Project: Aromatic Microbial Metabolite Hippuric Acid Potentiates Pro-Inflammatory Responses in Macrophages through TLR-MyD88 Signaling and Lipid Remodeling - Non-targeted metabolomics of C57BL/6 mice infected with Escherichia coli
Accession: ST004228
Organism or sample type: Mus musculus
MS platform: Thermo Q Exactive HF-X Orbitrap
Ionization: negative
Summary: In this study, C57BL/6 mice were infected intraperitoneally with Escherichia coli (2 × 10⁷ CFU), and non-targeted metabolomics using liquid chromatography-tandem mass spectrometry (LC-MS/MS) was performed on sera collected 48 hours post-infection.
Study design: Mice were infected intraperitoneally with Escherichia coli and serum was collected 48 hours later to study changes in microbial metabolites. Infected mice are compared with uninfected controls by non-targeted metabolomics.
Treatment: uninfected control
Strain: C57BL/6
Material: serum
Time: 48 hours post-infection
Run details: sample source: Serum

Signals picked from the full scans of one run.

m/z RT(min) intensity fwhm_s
327.1381 9.50 2.8e5 7
136.0436 9.51 3.2e6 6
124.0073 9.51 1.2e6 8
326.9372 9.51 3.5e5 11
274.1046 9.53 2.6e6 3
546.2359 9.53 9.3e5 11
156.0302 9.53 3.5e5 8
305.9956 9.53 3.4e5 18
344.9717 9.53 3.0e5 7
138.0196 9.55 3.4e6 8
133.0272 9.55 2.9e6 7
248.9838 9.55 2.3e6 8
326.9612 9.55 1.4e6 8
212.9627 9.55 7.4e5 8
103.9989 9.55 6.4e5 89
357.1040 9.55 3.7e5 9
404.9386 9.55 2.6e5 8
88.0404 9.57 2.5e6 6
78.9590 9.57 1.9e6 7
89.0244 9.57 1.4e6 37
103.0037 9.57 1.3e6 12
768.3318 9.57 1.3e6 9
343.0202 9.57 1.0e6 7
304.0440 9.57 7.2e5 7
270.9319 9.57 6.1e5 8
511.8844 9.57 4.7e5 9
194.0129 9.57 4.1e5 9
256.0705 9.57 3.3e5 13
365.0021 9.57 2.6e5 7
274.9803 9.57 2.3e5 8
219.1755 9.59 4.1e6 24
121.0294 9.59 2.2e6 10
346.1022 9.59 1.1e6 7
446.1185 9.59 7.7e5 7
111.0087 9.59 7.5e5 11
368.0842 9.59 4.6e5 8
115.0036 9.59 4.5e5 18
383.6617 9.59 3.0e5 9
207.9559 9.59 2.9e5 11
334.9470 9.59 2.9e5 10
133.0272 9.61 3.0e6 3
203.0674 9.61 1.8e6 9
205.9605 9.61 6.9e5 13
92.0475 9.61 4.7e5 16
185.0568 9.63 6.4e5 8
363.0459 9.63 4.0e5 10
256.0940 9.63 3.5e5 9
307.1261 9.63 3.4e5 9
175.0247 9.63 3.3e5 11
136.0373 9.63 2.4e5 15
133.0272 9.65 2.9e6 8
115.0764 9.65 2.0e6 18
349.1842 9.65 1.8e6 9
101.0608 9.65 1.7e6 9
371.1662 9.65 1.1e6 9
171.1391 9.65 1.0e6 27
296.0864 9.65 7.0e5 9
175.0854 9.65 3.3e5 9
329.1080 9.65 3.3e5 11
157.0618 9.65 2.7e5 9
73.0295 9.66 3.0e6 9
88.0404 9.66 2.2e6 4
229.0119 9.66 2.0e6 9
99.0087 9.66 1.5e6 7
87.0451 9.68 1.3e6 13
303.1311 9.68 8.6e5 8
385.1765 9.68 2.7e5 11
196.0703 9.70 8.1e5 14
348.0539 9.70 2.7e5 7
344.0867 9.70 2.5e5 7
234.9236 9.72 3.4e5 32
168.9908 9.74 3.3e6 8
300.0491 9.74 4.3e5 9
129.0193 9.76 2.7e6 10
121.0295 9.76 2.0e6 27
253.0501 9.76 1.7e6 9
328.9811 9.76 1.7e6 8
246.9682 9.76 1.5e6 8
78.9590 9.76 1.1e6 8
251.0037 9.76 1.1e6 8
324.9456 9.76 1.1e6 8
76.9700 9.76 8.1e5 9
156.9461 9.76 6.2e5 66
258.0385 9.76 4.9e5 9
327.9848 9.76 4.2e5 8
103.0400 9.76 3.8e5 9
174.9470 9.76 3.6e5 9
268.9162 9.76 3.4e5 8
406.9585 9.76 3.2e5 8
363.0338 9.76 3.2e5 8
250.0074 9.76 3.1e5 8
261.0075 9.78 1.2e6 10
195.9059 9.78 1.1e6 22
230.9970 9.78 6.0e5 9
258.9211 9.78 3.4e5 19
273.8833 9.78 2.9e5 22
268.0862 9.78 2.8e5 8
350.8607 9.78 2.8e5 22
172.9579 9.80 1.8e6 12
171.1391 9.80 1.0e6 12
